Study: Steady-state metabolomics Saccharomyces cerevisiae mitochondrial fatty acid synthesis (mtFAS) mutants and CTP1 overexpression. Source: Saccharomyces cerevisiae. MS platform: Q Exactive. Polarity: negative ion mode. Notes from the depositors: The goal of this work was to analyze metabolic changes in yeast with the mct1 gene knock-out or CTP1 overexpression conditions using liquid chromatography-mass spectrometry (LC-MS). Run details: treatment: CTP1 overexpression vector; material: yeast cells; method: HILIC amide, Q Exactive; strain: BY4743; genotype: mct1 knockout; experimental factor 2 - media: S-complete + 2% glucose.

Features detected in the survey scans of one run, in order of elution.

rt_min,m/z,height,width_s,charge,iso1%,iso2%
9.59,174.067,2.2e6,12,-,-,-
9.59,155.037,2.0e6,2,-,-,-
9.59,108.057,1.9e6,2,-,-,-
9.59,158.036,1.9e6,75,-,-,-
9.59,213.090,1.8e6,3,-,-,-
9.59,158.073,1.7e6,17,-,-,-
9.59,181.052,1.7e6,1,-,-,-
9.59,237.090,1.7e6,3,-,-,-
9.59,138.068,1.7e6,8,-,-,-
9.59,201.078,2.5e6,87,-,-,-
9.59,115.031,2.4e6,52,-,-,-
9.59,172.052,1.9e6,23,-,-,-
9.61,82.030,2.2e6,2,-,-,-
9.61,82.041,1.5e6,2,-,-,-
9.64,82.041,1.5e6,1,-,-,-
9.65,175.073,1.7e6,10,-,-,-
9.66,82.041,1.8e6,2,-,-,-
9.67,215.033,2.4e6,2,-,-,-
9.67,134.895,8.2e6,3,-,-,-
9.67,188.057,5.7e6,5,-,-,-
9.67,282.065,4.8e6,16,-,-,-
9.67,115.921,3.1e6,3,-,-,-
9.67,136.892,2.3e6,3,-,-,-
9.67,100.934,1.7e6,3,-,-,-
9.67,158.046,1.7e6,18,-,-,-
9.70,188.112,8.0e6,14,-,-,-
9.70,145.099,1.8e6,16,-,-,-
9.71,486.209,5.9e6,12,1,28,-
9.71,311.038,3.9e6,16,-,-,-
9.72,187.116,3.8e6,13,-,-,-
9.72,114.056,3.3e6,19,-,-,-
9.73,92.026,3.9e6,64,-,-,-
9.73,107.025,3.9e6,98,-,-,-
9.73,82.030,2.3e6,4,-,-,-
9.73,82.041,1.7e6,6,-,-,-
9.75,116.036,4.6e6,14,-,-,-
9.75,89.044,3.1e6,16,-,-,-
9.75,581.166,1.5e6,13,-,-,-
9.76,85.004,2.9e6,125,-,-,-
9.77,88.043,6.9e6,5,-,-,-
9.77,178.057,1.7e6,12,-,-,-
9.78,398.018,5.3e6,9,-,-,-
9.78,597.194,2.7e6,10,-,-,-
9.78,387.141,5.3e6,11,-,-,-
9.78,335.073,3.8e6,13,-,-,-
9.78,179.056,5.8e6,2,-,-,-
9.78,160.062,2.4e6,9,-,-,-
9.78,82.030,2.0e6,3,-,-,-
9.79,344.099,3.4e6,12,1,19,-
9.80,134.062,4.1e6,12,-,-,-
9.82,83.025,7.2e6,4,-,-,-
9.82,110.036,2.1e6,101,-,-,-
9.82,97.041,1.5e6,97,-,-,-
9.82,179.056,6.0e6,2,-,-,-
9.82,307.123,1.9e6,24,-,-,-
9.84,83.025,6.6e6,2,-,-,-
9.84,131.037,6.2e6,2,-,-,-
9.85,336.067,8.7e6,15,-,-,-
9.85,179.056,4.5e6,2,-,-,-
9.88,131.037,4.0e6,2,-,-,-
9.89,131.037,4.7e6,3,-,-,-
9.89,82.030,2.1e6,1,-,-,-
9.92,82.030,1.8e6,3,-,-,-
9.93,417.152,9.6e6,10,1,20,-
9.94,179.056,5.1e6,24,-,-,-
9.96,136.892,1.8e6,12,-,-,-
9.96,147.030,7.8e6,8,-,-,-
9.96,278.981,2.2e6,8,-,-,-
9.96,82.030,2.0e6,2,-,-,-
9.98,131.037,6.5e6,3,1,5,-
9.98,82.041,1.6e6,6,-,-,-
10.00,131.037,4.6e6,2,-,-,-
10.00,298.114,1.7e6,12,-,-,-
10.01,119.055,5.0e6,18,1,9,-
10.01,275.065,2.1e6,16,-,-,-
10.01,82.030,1.8e6,2,-,-,-
10.02,293.029,5.3e6,14,1,9,39
10.02,259.091,5.7e6,16,1,12,-
10.03,72.009,9.0e6,18,-,-,-
10.03,412.087,4.4e6,11,-,-,-
10.05,115.921,2.9e6,11,-,-,-
10.05,174.041,1.6e6,5,-,-,-
10.05,100.934,1.5e6,11,-,-,-
10.06,460.168,1.8e6,20,-,-,-
10.06,275.089,2.3e6,12,-,-,-
10.06,132.868,2.1e6,10,-,-,-
10.08,118.054,3.4e6,18,-,-,-
10.09,118.055,2.9e6,8,-,-,-
10.10,118.042,6.9e6,22,-,-,-
10.10,83.025,6.5e6,16,-,-,-
10.10,131.037,6.4e6,6,1,6,-
10.10,82.030,2.4e6,5,-,-,-
10.10,82.041,1.7e6,7,-,-,-
10.10,81.046,1.6e6,38,-,-,-
10.15,131.037,4.7e6,3,-,-,-
10.18,82.030,1.8e6,2,-,-,-
10.22,131.037,5.5e6,9,1,7,-
10.25,82.030,1.9e6,2,-,-,-
10.29,261.073,2.9e6,14,1,13,-
10.30,82.030,2.0e6,2,-,-,-
10.32,287.054,7.5e6,13,1,10,-
10.34,83.025,6.3e6,22,-,-,-
10.34,131.037,4.3e6,3,-,-,-
10.34,82.030,1.8e6,3,-,-,-
10.36,242.080,8.3e6,13,-,-,-
10.38,82.030,1.7e6,2,-,-,-
10.40,131.037,3.7e6,1,-,-,-
10.45,127.052,1.6e6,17,-,-,-
10.46,82.030,1.7e6,2,-,-,-
10.47,131.037,4.7e6,8,1,9,4
10.48,82.030,1.5e6,2,-,-,-
10.49,134.895,7.3e6,12,-,-,-
10.49,136.892,2.6e6,12,-,-,-
10.49,194.906,1.9e6,12,-,-,-
10.55,404.105,2.9e6,12,-,-,-
10.55,377.086,2.0e6,15,-,-,-
10.55,131.037,3.5e6,3,-,-,-
10.56,249.055,2.1e6,12,-,-,-
10.56,258.182,2.1e6,19,1,15,-
10.56,83.025,3.7e6,2,-,-,-
10.60,131.037,3.3e6,2,-,-,-
10.63,83.025,3.7e6,13,-,-,-
10.63,131.037,3.5e6,5,1,7,-
10.64,82.030,1.6e6,1,-,-,-
10.68,82.030,1.5e6,2,-,-,-
10.70,131.037,3.3e6,3,-,-,-
10.70,275.022,4.2e6,5,1,9,-
10.70,331.948,1.9e6,4,1,20,-
10.72,134.018,3.7e6,24,-,-,-
10.73,300.018,1.7e6,8,-,-,-
10.74,131.037,3.3e6,2,-,-,-
10.75,128.040,3.4e6,3,-,-,-
10.75,308.992,9.4e6,3,1,7,3
10.75,267.011,3.9e6,13,-,-,-
10.75,380.029,2.6e6,7,1,17,-
10.76,386.969,6.0e6,6,1,14,4
10.76,321.063,2.8e6,7,-,-,-
10.76,441.034,2.4e6,7,-,-,-
10.76,422.111,2.2e6,3,-,-,-
10.76,483.116,1.6e6,6,1,16,-
10.77,128.040,4.3e6,1,-,-,-
10.78,133.018,7.2e6,16,-,-,-
10.79,488.162,6.2e6,15,-,-,-
10.79,131.037,2.0e6,2,-,-,-
10.79,128.039,6.4e6,2,-,-,-
10.79,148.052,1.9e6,5,-,-,-
10.81,83.025,3.8e6,3,-,-,-
10.82,128.039,8.5e6,2,-,-,-
10.82,290.981,9.4e6,6,-,-,-
10.82,337.023,8.9e6,3,-,-,-
10.82,281.107,1.8e6,9,-,-,-
10.82,353.018,1.5e6,2,-,-,-
10.83,168.028,2.0e6,20,-,-,-
10.83,450.108,2.6e6,2,1,23,-
10.83,499.076,2.1e6,4,1,25,-
10.84,436.092,1.7e6,3,-,-,-
10.85,186.041,2.4e6,1,-,-,-
10.85,113.025,3.5e6,11,-,-,-
10.85,314.097,1.7e6,10,1,18,-
10.87,82.030,1.6e6,2,-,-,-
10.87,146.041,3.2e6,2,-,-,-
10.88,130.042,3.1e6,2,-,-,-
10.88,146.053,2.8e6,3,-,-,-
10.89,297.022,5.9e6,13,1,9,11
10.89,438.071,5.6e6,4,1,18,-
10.89,487.178,2.7e6,8,1,25,-
10.89,450.107,2.2e6,4,-,-,-
10.89,303.029,2.3e6,8,-,-,-
10.90,146.040,3.4e6,4,-,-,-
10.91,125.036,3.0e6,16,-,-,-
10.91,473.091,2.3e6,8,1,19,-
10.91,146.040,4.5e6,2,-,-,-
10.91,174.971,2.7e6,3,-,-,-
10.91,184.971,2.2e6,7,-,-,-
10.91,232.083,2.1e6,15,-,-,-
10.91,202.109,1.9e6,12,-,-,-
10.91,182.987,1.7e6,5,-,-,-
10.92,109.041,6.7e6,6,-,-,-
10.92,664.118,1.0e7,11,1,27,-
10.92,315.081,8.9e6,15,-,-,-
10.92,348.035,1.5e6,8,-,-,-
10.93,131.037,3.0e6,2,-,-,-
10.94,696.144,5.4e6,9,-,-,-
10.94,146.041,7.8e6,3,-,-,-
10.94,245.971,5.1e6,11,-,-,-
10.94,131.047,3.2e6,2,-,-,-
10.94,165.960,3.1e6,8,-,-,-
10.94,84.046,1.6e6,9,-,-,-
10.96,109.041,8.0e6,2,-,-,-
10.96,83.025,4.5e6,6,-,-,-
10.96,82.030,1.9e6,2,-,-,-
10.96,147.068,1.5e6,2,-,-,-
10.96,186.041,3.9e6,1,-,-,-
10.96,349.019,3.0e6,9,-,-,-
10.96,188.057,1.6e6,12,-,-,-
10.97,129.020,5.9e6,10,-,-,-
10.97,100.934,5.5e6,14,-,-,-
10.97,147.043,2.9e6,12,-,-,-
10.98,304.013,4.3e6,7,1,12,-
10.98,227.961,2.6e6,8,-,-,-
10.98,131.037,1.8e6,1,-,-,-
10.99,109.041,4.8e6,5,-,-,-
10.99,98.025,5.6e6,2,-,-,-
10.99,162.041,5.1e6,7,-,-,-
10.99,331.055,4.1e6,14,-,-,-
10.99,186.041,3.5e6,1,-,-,-
10.99,204.051,3.2e6,1,-,-,-
10.99,185.057,2.7e6,5,-,-,-
10.99,144.031,2.6e6,1,-,-,-
10.99,100.041,2.4e6,6,-,-,-
10.99,117.020,2.0e6,2,-,-,-
10.99,167.047,1.8e6,8,-,-,-
10.99,72.993,1.7e6,8,-,-,-
10.99,99.020,1.5e6,2,-,-,-
11.00,103.060,5.5e6,13,-,-,-
11.00,382.101,4.2e6,6,1,15,-
11.00,272.089,3.3e6,10,-,-,-
11.00,82.030,2.0e6,3,-,-,-
11.00,254.078,1.9e6,8,-,-,-
11.00,406.002,1.5e6,2,-,-,-
11.00,99.926,2.9e6,16,-,-,-
11.00,174.971,2.1e6,2,-,-,-
11.00,288.066,2.1e6,8,-,-,-
11.01,128.031,1.7e6,5,-,-,-
11.02,288.120,1.6e6,9,-,-,-
11.03,132.034,8.2e6,2,1,16,-
11.03,186.041,3.7e6,1,-,-,-
11.03,82.030,1.6e6,2,-,-,-
11.03,262.002,2.4e6,3,-,-,-
11.04,146.065,2.5e6,4,-,-,-
11.04,359.030,1.9e6,4,-,-,-
11.05,357.035,4.6e6,6,-,-,-
11.05,133.034,1.0e7,2,-,-,-
11.06,131.051,2.1e6,11,-,-,-
11.06,186.041,2.1e6,1,-,-,-
11.06,335.003,1.8e6,7,-,-,-
11.06,115.921,8.0e6,10,-,-,-
11.06,112.938,6.1e6,3,-,-,-
11.06,72.009,4.5e6,16,-,-,-
11.06,246.043,3.0e6,3,-,-,-
11.06,111.020,2.7e6,7,-,-,-
11.06,301.065,2.6e6,7,-,-,-
11.06,228.064,1.6e6,11,-,-,-
11.07,358.032,3.6e6,6,-,-,-
11.07,113.025,2.5e6,7,-,-,-
11.07,134.037,1.5e6,5,-,-,-
11.08,128.040,8.2e6,2,-,-,-
11.08,112.938,5.5e6,5,-,-,-
11.08,109.041,4.2e6,2,-,-,-
11.08,83.025,2.5e6,1,-,-,-
11.10,83.025,3.3e6,1,-,-,-
11.10,336.001,3.1e6,8,-,-,-
11.10,367.046,1.9e6,33,-,-,-
11.10,149.009,1.7e6,7,-,-,-
11.11,365.051,5.1e6,32,-,-,-
11.11,366.049,4.2e6,16,-,-,-
11.11,95.025,4.5e6,16,-,-,-
11.11,132.023,1.8e6,4,-,-,-
11.12,111.009,3.3e6,5,-,-,-
11.12,111.020,2.4e6,1,-,-,-
11.12,89.025,2.3e6,21,-,-,-
11.12,345.014,4.7e6,13,-,-,-
11.12,474.147,3.2e6,8,-,-,-
11.12,321.001,2.1e6,7,-,-,-
11.13,75.009,2.4e6,2,-,-,-
11.13,289.997,1.7e6,4,-,-,-
11.13,143.976,2.6e6,8,-,-,-
11.13,253.987,2.1e6,9,-,-,-
11.13,132.050,1.6e6,5,-,-,-
11.14,155.066,3.3e6,11,-,-,-
11.15,71.014,1.0e7,24,-,-,-
11.15,132.026,7.2e6,7,-,-,-
11.15,132.025,5.3e6,4,-,-,-
11.15,111.020,2.5e6,4,-,-,-
11.15,131.037,2.1e6,2,-,-,-
11.16,287.050,5.6e6,8,-,-,-
11.17,111.009,5.5e6,1,-,-,-
11.17,116.007,2.4e6,23,-,-,-
11.17,102.057,8.0e6,1,-,-,-
11.17,320.987,7.6e6,8,-,-,-
11.17,322.982,2.8e6,8,-,-,-
11.17,303.023,2.4e6,8,-,-,-
11.18,111.009,5.2e6,1,-,-,-
11.19,131.037,2.5e6,1,-,-,-
11.20,111.020,2.0e6,9,-,-,-
11.20,113.025,2.2e6,3,-,-,-
11.21,111.009,5.4e6,2,-,-,-
11.21,89.044,3.8e6,16,-,-,-
11.21,293.099,1.9e6,15,-,-,-
11.22,83.025,3.2e6,4,-,-,-
11.23,132.025,7.1e6,5,-,-,-
11.23,231.955,1.8e6,6,-,-,-
11.24,111.009,4.7e6,1,-,-,-
11.24,134.035,4.6e6,9,-,-,-
11.24,175.040,3.7e6,3,-,-,-
11.25,132.026,8.1e6,4,-,-,-
11.25,330.056,2.0e6,9,-,-,-
11.26,109.041,3.8e6,3,-,-,-
11.26,83.025,2.5e6,5,-,-,-
11.26,130.041,6.2e6,2,-,-,-
11.26,131.037,3.2e6,2,-,-,-
11.26,156.057,1.6e6,1,-,-,-
11.27,274.961,7.8e6,13,1,10,-
11.27,134.035,5.6e6,6,1,8,-
11.27,157.026,5.2e6,4,-,-,-
11.27,111.009,4.4e6,2,-,-,-
11.28,113.036,7.9e6,2,-,-,-
11.28,389.133,5.3e6,8,-,-,-
11.28,361.138,2.1e6,6,-,-,-
11.28,387.023,2.0e6,12,-,-,-
11.29,109.041,3.6e6,1,-,-,-
11.29,111.009,3.0e6,1,-,-,-
11.30,132.026,8.5e6,3,-,-,-
11.30,175.028,1.5e6,6,-,-,-
11.32,104.036,6.2e6,1,-,-,-
11.32,109.041,4.3e6,4,1,8,-
11.32,175.042,3.3e6,7,-,-,-
11.32,243.083,3.3e6,11,-,-,-
11.32,131.037,2.3e6,2,-,-,-
11.32,83.025,3.4e6,3,-,-,-
11.32,116.026,2.2e6,2,-,-,-
11.33,113.036,6.9e6,5,-,-,-
11.34,129.020,8.7e6,4,-,-,-
11.35,316.117,8.8e6,12,-,-,-
11.35,299.101,4.9e6,11,1,11,-
11.35,177.040,3.2e6,14,-,-,-
11.35,386.025,1.8e6,12,-,-,-
11.36,157.026,7.4e6,12,-,-,-
11.37,432.139,7.4e6,9,1,18,-
11.37,373.061,4.2e6,11,-,-,-
11.37,176.034,2.4e6,13,-,-,-
11.38,302.101,7.8e6,12,-,-,-
11.38,134.035,5.4e6,6,-,-,-
11.38,133.028,2.8e6,22,-,-,-
11.38,133.038,2.6e6,20,-,-,-
11.39,131.037,1.8e6,1,-,-,-
11.39,109.041,4.4e6,4,-,-,-
11.40,132.026,7.6e6,2,-,-,-
11.40,83.025,2.6e6,2,-,-,-
11.41,646.138,1.7e6,6,1,27,-
11.41,131.037,2.5e6,1,-,-,-
11.41,390.039,1.6e6,8,-,-,-
11.42,200.057,5.1e6,12,-,-,-
11.42,102.057,2.3e6,1,-,-,-
11.42,83.025,2.2e6,1,-,-,-
11.43,131.037,2.3e6,1,-,-,-
11.44,290.088,6.9e6,12,1,16,-
11.45,522.098,3.2e6,8,1,26,12
11.45,470.095,1.6e6,7,-,-,-
11.45,83.025,2.9e6,2,-,-,-
11.45,444.118,1.7e6,10,-,-,-
11.45,104.036,3.2e6,2,-,-,-
11.45,603.035,1.7e6,6,1,17,20
11.46,309.102,3.3e6,11,-,-,-
11.46,132.026,2.9e6,2,-,-,-
11.47,107.037,2.5e6,7,-,-,-
11.47,131.037,2.4e6,2,-,-,-
11.48,346.029,5.5e6,8,-,-,-
11.49,109.041,4.4e6,6,-,-,-
11.49,88.044,2.6e6,2,-,-,-
11.50,426.991,5.5e6,7,-,-,-
11.50,89.025,2.3e6,23,-,-,-
11.50,133.019,1.5e6,3,-,-,-
11.50,218.067,5.4e6,12,1,10,-
11.51,131.037,2.3e6,2,-,-,-
11.52,464.947,2.5e6,7,1,22,28
11.52,253.988,1.6e6,1,-,-,-
11.52,117.020,2.0e6,2,-,-,-
11.52,131.037,2.6e6,3,-,-,-
11.53,85.004,2.1e6,26,-,-,-
11.53,383.985,3.0e6,8,-,-,-
11.53,421.941,2.2e6,8,-,-,-
11.54,136.052,3.1e6,20,1,8,-
11.54,131.047,4.9e6,3,-,-,-
11.55,137.036,3.6e6,9,-,-,-
11.55,212.992,1.7e6,12,-,-,-
11.56,83.025,3.0e6,8,-,-,-
11.57,169.986,7.1e6,17,-,-,-
11.57,184.002,5.9e6,17,-,-,-
11.57,310.969,4.3e6,16,-,-,-
11.57,347.088,3.7e6,4,1,15,8
11.57,496.179,3.5e6,3,1,19,-
11.57,93.046,3.4e6,7,-,-,-
11.57,495.195,1.9e6,2,1,30,-
11.57,110.073,1.8e6,7,-,-,-
11.57,344.032,1.7e6,15,-,-,-
11.57,104.036,7.1e6,18,-,-,-
11.57,131.047,5.0e6,3,-,-,-
11.57,297.061,1.8e6,3,-,-,-
11.58,296.953,2.9e6,14,-,-,-
11.59,83.025,3.2e6,2,-,-,-
11.59,192.018,2.5e6,14,-,-,-
11.61,132.057,6.2e6,16,-,-,-
11.61,91.030,5.2e6,20,1,7,-
11.61,116.026,2.4e6,16,-,-,-
11.61,113.025,2.3e6,38,-,-,-
11.61,92.026,1.9e6,23,-,-,-
11.62,109.041,6.4e6,17,-,-,-
11.62,131.047,4.6e6,1,-,-,-
11.62,124.052,2.6e6,20,-,-,-
